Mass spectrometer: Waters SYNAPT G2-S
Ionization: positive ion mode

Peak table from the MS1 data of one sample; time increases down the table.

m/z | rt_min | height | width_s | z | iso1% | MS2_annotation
170.093 | 0.62 | 7.7e4 | 16 | - | - |
109.077 | 0.62 | 9.0e3 | 12 | - | - |
130.087 | 0.62 | 9.0e3 | 16 | - | - |
144.103 | 0.71 | 1.2e6 | 13 | 1 | 6 |
114.067 | 0.71 | 4.4e5 | 21 | - | - |
166.084 | 0.71 | 1.0e5 | 17 | - | - |
182.058 | 0.71 | 3.5e4 | 24 | - | - |
164.930 | 0.71 | 5.4e3 | 24 | - | - |
215.016 | 0.77 | 2.3e5 | 12 | - | - |
236.998 | 0.77 | 7.8e4 | 12 | - | - |
132.988 | 0.77 | 1.5e4 | 12 | - | - |
156.077 | 0.77 | 1.4e4 | 17 | - | - |
100.076 | 0.77 | 8.1e3 | 17 | - | - |
258.980 | 0.77 | 7.5e3 | 12 | - | - |
110.072 | 0.77 | 6.0e3 | 21 | - | - |
123.055 | 0.77 | 5.8e3 | 12 | - | - |
124.087 | 0.77 | 5.6e3 | 17 | - | - |
169.061 | 0.77 | 4.0e3 | 20 | - | - |
211.106 | 0.77 | 3.4e3 | 20 | - | - |
241.129 | 0.77 | 3.1e3 | 17 | - | - |
125.072 | 0.77 | 2.6e3 | 17 | - | - |
175.119 | 0.77 | 2.3e3 | 29 | - | - |
173.093 | 0.77 | 2.2e3 | 12 | - | - |
204.123 | 0.85 | 2.7e4 | 17 | 1 | 12 |
152.032 | 0.85 | 1.2e4 | 13 | - | - |
187.058 | 0.85 | 1.1e4 | 17 | - | - |
130.050 | 0.85 | 5.3e3 | 25 | - | - |
226.069 | 0.85 | 5.0e3 | 17 | - | - |
156.065 | 0.85 | 4.1e3 | 17 | - | - |
144.066 | 0.85 | 3.5e3 | 25 | - | - |
145.050 | 0.85 | 3.2e3 | 17 | - | - |
267.058 | 0.85 | 2.5e3 | 17 | - | - |
367.149 | 0.91 | 6.0e4 | 12 | 1 | 19 | C17H23N2O7+
142.087 | 0.91 | 2.6e4 | 17 | - | - |
181.072 | 0.91 | 1.6e4 | 15 | - | - |
137.046 | 0.91 | 1.2e4 | 20 | - | - |
150.078 | 0.91 | 6.4e3 | 17 | - | - |
132.045 | 0.91 | 5.9e3 | 12 | - | - |
247.108 | 0.91 | 5.7e3 | 12 | 1 | 23 |
234.964 | 0.91 | 5.3e3 | 20 | - | - |
379.031 | 0.91 | 4.1e3 | 17 | - | - |
357.050 | 0.91 | 3.8e3 | 17 | - | - |
269.074 | 0.91 | 3.2e3 | 20 | - | - |
313.064 | 0.91 | 2.6e3 | 15 | - | - |
112.040 | 0.91 | 2.6e3 | 15 | - | - |
166.073 | 0.99 | 1.4e5 | 15 | 1 | 7 | C6H8N5O+
167.057 | 0.99 | 6.6e4 | 15 | - | - |
149.046 | 0.99 | 9.3e3 | 20 | - | - |
110.035 | 0.99 | 9.1e3 | 20 | - | - |
240.090 | 0.99 | 8.6e3 | 20 | - | - |
201.956 | 0.99 | 4.6e3 | 24 | - | - |
124.051 | 0.99 | 4.4e3 | 15 | - | - |
135.056 | 0.99 | 4.3e3 | 15 | - | - |
325.052 | 0.99 | 3.8e3 | 20 | - | - |
224.053 | 0.99 | 3.3e3 | 15 | - | - |
153.041 | 0.99 | 3.2e3 | 15 | - | - |
314.084 | 0.99 | 2.3e3 | 20 | - | - |
248.149 | 0.99 | 2.2e3 | 20 | - | - |
210.088 | 0.99 | 2.2e3 | 20 | - | - |
202.119 | 1.05 | 6.7e4 | 17 | 1 | 9 |
344.059 | 1.05 | 2.3e4 | 12 | - | - |
235.119 | 1.05 | 2.0e4 | 17 | - | - |
152.071 | 1.05 | 1.6e4 | 17 | - | - |
262.129 | 1.05 | 1.3e4 | 17 | - | - |
136.076 | 1.05 | 1.2e4 | 17 | - | - |
367.063 | 1.05 | 9.6e3 | 20 | - | - |
110.061 | 1.05 | 9.2e3 | 25 | - | - |
220.120 | 1.05 | 7.9e3 | 20 | - | - |
182.081 | 1.05 | 7.6e3 | 20 | - | - |
216.032 | 1.05 | 6.8e3 | 17 | - | - |
180.052 | 1.05 | 6.4e3 | 20 | - | - |
165.055 | 1.05 | 6.4e3 | 17 | - | - |
230.186 | 1.05 | 6.1e3 | 17 | - | - |
122.061 | 1.05 | 5.5e3 | 17 | - | - |
119.050 | 1.05 | 5.4e3 | 17 | - | - |
215.139 | 1.05 | 5.2e3 | 20 | - | - |
123.045 | 1.05 | 4.9e3 | 17 | - | - |
212.054 | 1.05 | 4.5e3 | 20 | - | - |
273.976 | 1.05 | 3.8e3 | 12 | - | - |
150.056 | 1.05 | 3.6e3 | 24 | - | - |
146.082 | 1.05 | 3.6e3 | 20 | - | - |
204.064 | 1.05 | 3.6e3 | 24 | - | - |
158.129 | 1.05 | 3.4e3 | 17 | - | - |
184.059 | 1.05 | 3.2e3 | 20 | - | - |
147.045 | 1.05 | 2.9e3 | 20 | - | - |
407.115 | 1.05 | 2.4e3 | 20 | - | - |
184.108 | 1.05 | 2.4e3 | 28 | - | - |
247.129 | 1.11 | 1.8e4 | 15 | - | - |
204.134 | 1.11 | 1.2e4 | 15 | - | - |
122.097 | 1.11 | 1.1e4 | 15 | - | - |
379.085 | 1.11 | 8.5e3 | 25 | 1 | 16 |
118.087 | 1.11 | 8.1e3 | 20 | - | - |
218.048 | 1.11 | 8.0e3 | 15 | - | - |
357.104 | 1.11 | 7.4e3 | 20 | - | - |
262.038 | 1.11 | 5.5e3 | 20 | - | - |
300.108 | 1.11 | 5.1e3 | 24 | - | - |
330.059 | 1.11 | 4.9e3 | 24 | - | - |
303.069 | 1.11 | 4.3e3 | 15 | - | - |
230.103 | 1.11 | 3.9e3 | 20 | - | - |
306.002 | 1.11 | 3.7e3 | 12 | - | - |
198.074 | 1.11 | 3.6e3 | 25 | - | - |
185.103 | 1.11 | 3.5e3 | 25 | - | - |
274.103 | 1.11 | 3.5e3 | 24 | - | - |
195.111 | 1.11 | 3.5e3 | 15 | - | - |
213.124 | 1.11 | 3.2e3 | 28 | - | - |
180.102 | 1.11 | 2.7e3 | 20 | - | - |
194.081 | 1.11 | 2.7e3 | 20 | - | - |
313.083 | 1.11 | 2.6e3 | 25 | - | - |
269.110 | 1.11 | 2.4e3 | 15 | - | - |
269.161 | 1.11 | 2.4e3 | 20 | - | - |
238.093 | 1.11 | 2.3e3 | 17 | - | - |
339.093 | 1.11 | 2.2e3 | 15 | - | - |
241.155 | 1.19 | 3.7e4 | 33 | 1 | 15 |
231.084 | 1.19 | 1.7e4 | 17 | 1 | 11 |
199.108 | 1.19 | 6.8e3 | 24 | - | - |
202.053 | 1.19 | 6.3e3 | 17 | - | - |
228.085 | 1.19 | 5.9e3 | 17 | - | - |
181.097 | 1.19 | 5.2e3 | 20 | - | - |
291.097 | 1.19 | 5.1e3 | 17 | - | - |
384.187 | 1.19 | 4.4e3 | 28 | - | - |
149.023 | 1.19 | 4.3e3 | 12 | - | - |
169.048 | 1.19 | 3.9e3 | 12 | - | - |
224.067 | 1.19 | 3.3e3 | 20 | - | - |
213.087 | 1.19 | 2.5e3 | 25 | - | - |
186.020 | 1.19 | 2.5e3 | 20 | - | - |
182.046 | 1.19 | 2.4e3 | 20 | - | - |
153.055 | 1.19 | 2.2e3 | 20 | - | - |
159.150 | 1.24 | 4.7e4 | 17 | - | - |
142.123 | 1.24 | 1.9e4 | 17 | - | - |
288.203 | 1.24 | 7.4e3 | 25 | - | - |
125.024 | 1.24 | 5.9e3 | 13 | - | - |
154.087 | 1.24 | 5.2e3 | 20 | - | - |
236.114 | 1.24 | 4.4e3 | 13 | - | - |
267.077 | 1.24 | 3.0e3 | 21 | - | - |
185.067 | 1.24 | 3.0e3 | 21 | - | - |
300.052 | 1.24 | 2.8e3 | 20 | - | - |
253.115 | 1.24 | 2.7e3 | 17 | - | - |
167.081 | 1.24 | 2.3e3 | 21 | - | - |
136.040 | 1.32 | 1.7e4 | 17 | - | - |
258.174 | 1.32 | 1.1e4 | 24 | - | - |
144.066 | 1.32 | 3.6e3 | 12 | - | - |
185.092 | 1.32 | 2.5e3 | 21 | - | - |
153.066 | 1.38 | 1.2e5 | 17 | 1 | 8 |
173.079 | 1.38 | 6.6e4 | 17 | 1 | 6 |
154.050 | 1.38 | 6.3e4 | 17 | - | - | C7H8NO3+
120.081 | 1.38 | 3.9e4 | 17 | - | - | C8H10N+
151.062 | 1.38 | 2.1e4 | 13 | - | - |
343.063 | 1.38 | 2.0e4 | 17 | - | - |
166.086 | 1.38 | 9.2e3 | 20 | - | - |
174.124 | 1.38 | 7.9e3 | 20 | - | - |
256.118 | 1.38 | 5.6e3 | 17 | - | - |
137.046 | 1.38 | 4.4e3 | 34 | - | - |
152.057 | 1.38 | 3.3e3 | 17 | - | - |
234.965 | 1.38 | 3.1e3 | 17 | - | - |
167.032 | 1.38 | 2.9e3 | 28 | - | - |
365.044 | 1.38 | 2.9e3 | 13 | - | - |
108.045 | 1.38 | 2.4e3 | 17 | - | - |
459.227 | 1.38 | 2.2e3 | 20 | 3 | 54 |
251.137 | 1.38 | 2.1e3 | 17 | - | - |
114.067 | 1.46 | 2.0e5 | 15 | 1 | 4 |
261.098 | 1.46 | 6.3e4 | 15 | 1 | 13 |
286.506 | 1.46 | 3.2e4 | 24 | - | - |
182.067 | 1.46 | 2.8e4 | 12 | - | - |
276.144 | 1.46 | 1.8e4 | 15 | - | - |
166.050 | 1.46 | 1.3e4 | 15 | - | - |
239.100 | 1.46 | 9.5e3 | 20 | - | - |
283.080 | 1.46 | 7.9e3 | 20 | - | - |
136.049 | 1.46 | 5.5e3 | 15 | - | - |
148.040 | 1.46 | 5.0e3 | 24 | - | - |
170.022 | 1.46 | 4.2e3 | 20 | - | - |
354.724 | 1.46 | 3.4e3 | 15 | - | - |
186.056 | 1.46 | 2.8e3 | 15 | - | - |
257.113 | 1.52 | 2.3e4 | 25 | - | - | C11H17N2O5+
203.082 | 1.52 | 1.9e4 | 17 | 1 | 16 |
221.092 | 1.52 | 1.1e4 | 20 | - | - |
168.063 | 1.52 | 1.1e4 | 12 | - | - |
157.076 | 1.52 | 4.9e3 | 15 | - | - |
158.060 | 1.52 | 4.5e3 | 12 | - | - |
407.115 | 1.52 | 3.7e3 | 15 | - | - |
260.149 | 1.58 | 3.2e4 | 12 | - | - |
487.780 | 1.58 | 1.0e4 | 12 | - | - |
210.075 | 1.58 | 2.8e3 | 33 | - | - |
279.094 | 1.58 | 2.2e3 | 49 | - | - |
290.160 | 1.66 | 9.0e4 | 30 | - | - |
303.095 | 1.66 | 8.8e4 | 14 | - | - |
245.063 | 1.66 | 6.5e4 | 21 | - | - |
249.085 | 1.66 | 1.3e4 | 21 | - | - |
389.249 | 1.66 | 1.1e4 | 25 | - | - |
227.103 | 1.66 | 1.1e4 | 17 | - | - |
194.080 | 1.66 | 2.1e3 | 12 | - | - |
231.084 | 1.72 | 8.5e5 | 22 | - | - |
167.057 | 1.72 | 1.4e5 | 17 | - | - | C6H7N4O2+
367.149 | 1.72 | 1.3e5 | 17 | - | - | C17H23N2O7+
166.072 | 1.72 | 2.1e4 | 21 | - | - |
262.164 | 1.72 | 1.2e4 | 26 | - | - |
223.106 | 1.72 | 1.2e4 | 21 | - | - |
150.092 | 1.72 | 1.0e4 | 17 | - | - |
110.035 | 1.72 | 9.2e3 | 17 | - | - |
121.029 | 1.81 | 1.7e5 | 22 | - | - |
120.081 | 1.81 | 1.7e5 | 17 | - | - | C8H10N+
218.043 | 1.81 | 4.4e4 | 22 | - | - |
302.160 | 1.81 | 3.7e4 | 14 | - | - |
166.087 | 1.81 | 2.6e4 | 30 | - | - |
417.099 | 1.81 | 1.4e4 | 12 | - | - |
182.080 | 1.81 | 1.1e4 | 30 | - | - |
184.097 | 1.81 | 9.1e3 | 21 | - | - |
129.103 | 1.81 | 8.1e3 | 30 | - | - |
171.064 | 1.81 | 7.8e3 | 38 | - | - |
206.043 | 1.81 | 7.1e3 | 24 | - | - |
107.050 | 1.81 | 6.6e3 | 46 | - | - |
118.087 | 1.81 | 4.8e3 | 30 | - | - |
254.101 | 1.81 | 4.6e3 | 60 | - | - |
138.092 | 1.81 | 3.9e3 | 39 | - | - |
160.076 | 1.81 | 3.8e3 | 35 | - | - |
210.113 | 1.81 | 3.8e3 | 35 | - | - |
209.092 | 1.81 | 3.4e3 | 42 | - | - |
226.070 | 1.81 | 2.9e3 | 26 | - | - |
247.129 | 1.87 | 9.2e4 | 13 | - | - |
197.067 | 1.87 | 5.8e4 | 17 | - | - |
201.123 | 1.87 | 5.4e4 | 18 | - | - |
281.113 | 1.87 | 3.3e4 | 25 | 1 | 17 |
130.050 | 1.87 | 2.7e4 | 26 | - | - |
150.055 | 1.87 | 2.3e4 | 18 | - | - |
122.025 | 1.87 | 1.3e4 | 30 | - | - |
229.118 | 1.87 | 9.5e3 | 18 | - | - |
170.080 | 1.87 | 9.3e3 | 25 | - | - |
269.111 | 1.87 | 7.3e3 | 39 | - | - |
176.071 | 1.87 | 7.0e3 | 30 | - | - |
116.071 | 1.87 | 6.5e3 | 30 | - | - |
192.102 | 1.87 | 6.2e3 | 30 | - | - |
152.071 | 1.87 | 6.1e3 | 44 | - | - |
183.077 | 1.87 | 5.9e3 | 22 | - | - |
224.092 | 1.87 | 5.6e3 | 30 | - | - |
178.087 | 1.87 | 4.9e3 | 21 | - | - |
208.097 | 1.87 | 4.7e3 | 30 | - | - |
213.074 | 1.87 | 4.4e3 | 26 | - | - |
222.075 | 1.87 | 3.3e3 | 54 | - | - |
222.112 | 1.87 | 3.1e3 | 30 | - | - |
194.118 | 1.87 | 2.9e3 | 30 | - | - |
212.092 | 1.87 | 2.4e3 | 38 | - | - |
181.073 | 1.95 | 6.4e5 | 13 | - | - |
151.040 | 1.95 | 2.3e5 | 16 | - | - |
146.060 | 1.95 | 7.1e4 | 13 | - | - |
207.111 | 1.95 | 6.1e4 | 21 | - | - |
124.051 | 1.95 | 5.0e4 | 21 | - | - |
144.081 | 1.95 | 2.6e4 | 26 | - | - |
118.066 | 1.95 | 2.5e4 | 21 | - | - |
132.102 | 1.95 | 1.9e4 | 16 | - | - |
205.097 | 1.95 | 1.9e4 | 16 | - | - |
245.098 | 1.95 | 1.6e4 | 18 | - | - |
195.113 | 1.95 | 1.5e4 | 30 | - | - |
215.139 | 1.95 | 1.3e4 | 16 | - | - |
243.085 | 1.95 | 1.0e4 | 41 | - | - |
399.126 | 1.95 | 8.8e3 | 44 | - | - |
187.108 | 1.95 | 7.7e3 | 44 | - | - |
255.084 | 1.95 | 5.2e3 | 26 | - | - |
180.103 | 1.95 | 4.2e3 | 39 | - | - |
238.107 | 1.95 | 4.2e3 | 26 | - | - |
183.113 | 1.95 | 3.6e3 | 30 | - | - |
206.081 | 1.95 | 3.0e3 | 68 | - | - |
333.116 | 2.02 | 4.0e5 | 18 | - | - |
319.136 | 2.02 | 2.9e5 | 12 | - | - |
316.175 | 2.02 | 5.6e4 | 26 | - | - |
196.096 | 2.02 | 2.6e4 | 25 | - | - |
123.045 | 2.02 | 2.6e4 | 13 | - | - |
235.108 | 2.02 | 1.5e4 | 18 | - | - |
302.196 | 2.02 | 1.4e4 | 26 | 1 | 16 |
385.147 | 2.02 | 1.2e4 | 12 | - | - |
213.123 | 2.02 | 1.1e4 | 26 | - | - |
267.133 | 2.02 | 9.6e3 | 13 | - | - |
164.071 | 2.02 | 7.0e3 | 21 | - | - |
269.150 | 2.02 | 5.9e3 | 30 | - | - |
190.086 | 2.02 | 5.2e3 | 25 | - | - |
252.086 | 2.02 | 3.7e3 | 34 | - | - |
281.149 | 2.02 | 3.6e3 | 18 | - | - |
225.074 | 2.02 | 3.2e3 | 46 | - | - |
147.045 | 2.08 | 6.2e4 | 12 | - | - |
137.060 | 2.08 | 3.6e4 | 16 | - | - |
153.055 | 2.08 | 3.4e4 | 16 | - | - |
209.128 | 2.08 | 2.4e4 | 21 | - | - |
125.060 | 2.08 | 1.6e4 | 16 | - | - |
129.055 | 2.08 | 1.2e4 | 35 | - | - |
163.039 | 2.08 | 3.5e3 | 21 | - | - |
197.129 | 2.16 | 1.2e4 | 21 | - | - |
179.070 | 2.16 | 1.1e4 | 23 | - | - |
104.051 | 2.16 | 8.2e3 | 30 | - | - |
320.117 | 2.16 | 5.5e3 | 17 | - | - |
288.180 | 2.16 | 4.6e3 | 21 | - | - |
133.065 | 2.16 | 3.1e3 | 60 | - | - |
181.086 | 2.16 | 2.5e3 | 39 | - | - |
134.061 | 2.22 | 2.9e4 | 17 | - | - |
133.086 | 2.22 | 2.8e4 | 23 | - | - |
177.112 | 2.22 | 2.0e4 | 23 | - | - |
395.094 | 2.22 | 1.8e4 | 23 | - | - |
263.103 | 2.22 | 1.6e4 | 23 | - | - |
149.060 | 2.22 | 1.1e4 | 34 | - | - |
180.065 | 2.22 | 8.9e3 | 17 | - | - |
219.064 | 2.22 | 6.8e3 | 26 | - | - |
225.123 | 2.22 | 5.8e3 | 26 | - | - |
263.139 | 2.22 | 5.3e3 | 30 | - | - |
121.065 | 2.22 | 5.3e3 | 35 | - | - |
401.141 | 2.22 | 4.0e3 | 26 | - | - |
105.070 | 2.22 | 2.7e3 | 47 | - | - |
161.096 | 2.22 | 2.6e3 | 56 | - | - |
130.050 | 2.31 | 2.2e6 | 14 | - | - |
265.118 | 2.31 | 1.3e6 | 14 | - | - | C13H16N2O4 [M+H]+
248.092 | 2.31 | 3.6e5 | 14 | - | - | C13H14NO4+
136.076 | 2.31 | 3.3e5 | 18 | - | - |
129.066 | 2.31 | 2.8e5 | 14 | - | - |
247.108 | 2.31 | 2.1e5 | 23 | - | - |
147.077 | 2.31 | 1.3e5 | 18 | - | - |
219.113 | 2.31 | 6.5e4 | 30 | - | - |
220.097 | 2.31 | 5.0e4 | 14 | - | - |
267.121 | 2.31 | 1.7e4 | 26 | - | - |
340.175 | 2.31 | 1.6e4 | 18 | - | - |
202.086 | 2.31 | 8.1e3 | 25 | - | - |
118.066 | 2.37 | 7.2e4 | 14 | - | - |
437.235 | 2.37 | 3.4e4 | 18 | - | - |
283.115 | 2.37 | 3.3e4 | 21 | - | - |
243.134 | 2.37 | 2.9e4 | 21 | - | - |
287.058 | 2.37 | 1.2e4 | 26 | - | - |
145.029 | 2.37 | 9.9e3 | 26 | - | - |
301.117 | 2.37 | 4.3e3 | 34 | - | - |
117.034 | 2.37 | 2.9e3 | 26 | - | - |
215.104 | 2.37 | 2.7e3 | 30 | - | - |
162.055 | 2.45 | 1.0e5 | 26 | - | - |
177.055 | 2.45 | 2.3e4 | 42 | - | - |
554.312 | 2.45 | 9.0e3 | 25 | - | - |
223.094 | 2.45 | 6.9e3 | 21 | - | - |
342.190 | 2.45 | 6.3e3 | 30 | - | - |
231.113 | 2.45 | 3.0e3 | 39 | - | - |
495.240 | 2.52 | 4.5e5 | 21 | - | - |
299.092 | 2.52 | 5.8e3 | 13 | - | - |
146.060 | 2.58 | 1.1e5 | 16 | - | - |
239.089 | 2.58 | 6.3e4 | 12 | - | - |
302.196 | 2.58 | 6.1e4 | 16 | - | - |
225.110 | 2.58 | 4.6e4 | 16 | - | - |
525.286 | 2.58 | 2.4e4 | 30 | - | - |
369.151 | 2.58 | 1.6e4 | 35 | - | - |
249.110 | 2.58 | 1.1e4 | 26 | - | - |
263.090 | 2.58 | 9.1e3 | 16 | - | - |
269.135 | 2.58 | 7.6e3 | 21 | - | - |
309.131 | 2.58 | 7.1e3 | 39 | - | - |
383.131 | 2.58 | 6.4e3 | 34 | - | - |
173.129 | 2.58 | 6.3e3 | 60 | - | - |
251.126 | 2.58 | 5.5e3 | 16 | - | - |
236.092 | 2.58 | 5.3e3 | 25 | - | - |
603.317 | 2.58 | 4.4e3 | 30 | - | - |
149.096 | 2.58 | 3.2e3 | 64 | - | - |
261.073 | 2.58 | 3.0e3 | 38 | - | - |
218.080 | 2.58 | 3.0e3 | 17 | - | - |
207.064 | 2.58 | 2.7e3 | 54 | - | - |
131.086 | 2.58 | 2.4e3 | 52 | - | - |
130.050 | 2.66 | 9.7e4 | 17 | - | - |
266.102 | 2.66 | 4.1e4 | 21 | - | - |
328.211 | 2.66 | 1.2e4 | 30 | - | - |
220.097 | 2.66 | 1.0e4 | 17 | - | - |
193.049 | 2.72 | 2.6e4 | 21 | - | - |
237.073 | 2.72 | 1.4e4 | 39 | - | - |
179.070 | 2.72 | 8.3e3 | 21 | - | - |
451.192 | 2.72 | 7.8e3 | 26 | - | - |
238.106 | 2.72 | 6.1e3 | 30 | - | - |
260.090 | 2.72 | 4.4e3 | 30 | - | - |
192.102 | 2.72 | 4.3e3 | 17 | - | - |
287.058 | 2.80 | 6.6e4 | 21 | - | - |
109.065 | 2.80 | 9.3e3 | 21 | - | - |
151.076 | 2.80 | 5.3e3 | 17 | - | - |
193.086 | 2.80 | 4.5e3 | 25 | - | - |
157.102 | 2.86 | 6.8e3 | 29 | - | - |
397.109 | 2.86 | 6.3e3 | 47 | - | - |
689.306 | 2.95 | 5.4e4 | 12 | - | - |
689.106 | 2.95 | 5.0e4 | 12 | - | - |
689.506 | 2.95 | 4.4e4 | 12 | - | - |
208.095 | 2.95 | 3.9e4 | 12 | - | - |
689.707 | 2.95 | 2.7e4 | 12 | - | - |
688.906 | 2.95 | 2.6e4 | 12 | - | - |
316.211 | 2.95 | 1.7e4 | 21 | - | - |
399.125 | 2.95 | 1.5e4 | 21 | - | - |
221.079 | 2.95 | 1.3e4 | 26 | - | - |
223.094 | 2.95 | 7.6e3 | 25 | - | - |
227.125 | 2.95 | 4.1e3 | 42 | - | - |
307.115 | 2.95 | 3.4e3 | 21 | - | - |
239.089 | 3.01 | 5.3e4 | 30 | - | - |
621.358 | 3.01 | 3.4e4 | 12 | - | - |
621.107 | 3.01 | 2.5e4 | 12 | 2 | 98 |
287.100 | 3.01 | 1.7e4 | 26 | - | - |
506.131 | 3.01 | 1.6e4 | 17 | 1 | 24 |
145.029 | 3.01 | 1.5e4 | 34 | - | - |
497.087 | 3.01 | 1.3e4 | 12 | - | - |
265.105 | 3.01 | 9.2e3 | 17 | - | - |
207.100 | 3.01 | 8.3e3 | 17 | - | - |
383.130 | 3.01 | 4.8e3 | 21 | - | - |
133.102 | 3.01 | 2.9e3 | 77 | - | - |
189.091 | 3.01 | 2.7e3 | 82 | - | - |
621.859 | 3.07 | 1.2e4 | 16 | - | - |
209.079 | 3.07 | 9.0e3 | 26 | - | - |
123.081 | 3.07 | 7.5e3 | 21 | - | - |
230.079 | 3.07 | 7.3e3 | 16 | - | - |
229.120 | 3.07 | 3.7e3 | 38 | - | - |
407.130 | 3.07 | 3.2e3 | 16 | - | - |
